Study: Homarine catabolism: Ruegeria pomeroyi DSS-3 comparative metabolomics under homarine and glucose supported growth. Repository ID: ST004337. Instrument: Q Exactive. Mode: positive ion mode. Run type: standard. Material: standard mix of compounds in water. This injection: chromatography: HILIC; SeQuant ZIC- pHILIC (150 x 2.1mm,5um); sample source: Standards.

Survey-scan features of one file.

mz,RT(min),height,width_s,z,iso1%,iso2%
327.944,23.28,1.6e4,46,-,-,-
211.952,23.28,1.6e4,15,-,-,-
218.984,23.29,2.9e4,24,-,-,-
233.980,23.29,2.0e4,52,-,-,-
140.017,23.29,1.9e4,16,-,-,-
196.975,23.29,1.8e4,32,-,-,-
182.024,23.31,7.8e4,142,-,-,-
142.948,23.33,1.6e4,59,-,-,-
95.050,23.34,2.3e5,11,-,-,-
453.903,23.34,2.1e4,26,-,-,-
222.024,23.34,2.0e4,28,-,-,-
151.098,23.34,1.8e4,11,-,-,-
187.978,23.34,1.7e4,32,-,-,-
166.071,23.36,3.7e4,115,-,-,-
259.963,23.36,2.2e4,73,-,-,-
199.996,23.36,2.1e4,43,-,-,-
190.956,23.36,1.9e4,45,-,-,-
75.056,23.37,2.0e5,24,-,-,-
314.998,23.37,2.7e4,32,-,-,-
236.953,23.37,2.0e4,58,-,-,-
392.287,23.39,1.6e4,31,-,-,-
166.046,23.41,2.0e5,134,-,-,-
197.017,23.41,7.0e4,93,-,-,-
201.039,23.42,3.2e4,120,-,-,-
437.925,23.44,2.7e4,53,-,-,-
297.960,23.44,2.6e4,73,-,-,-
222.953,23.44,1.7e4,49,-,-,-
118.035,23.45,8.5e4,20,-,-,-
199.169,23.45,2.0e4,39,-,-,-
107.086,23.47,1.7e4,43,-,-,-
93.022,23.49,1.1e5,37,-,-,-
92.037,23.49,4.2e4,7,-,-,-
217.950,23.52,2.1e4,60,-,-,-
158.081,23.52,1.7e4,18,-,-,-
334.090,23.52,1.7e4,33,-,-,-
179.997,23.53,2.3e4,75,-,-,-
142.996,23.53,2.0e4,9,-,-,-
90.526,23.53,1.7e4,17,-,-,-
91.543,23.53,1.7e4,35,-,-,-
111.056,23.55,9.0e4,43,-,-,-
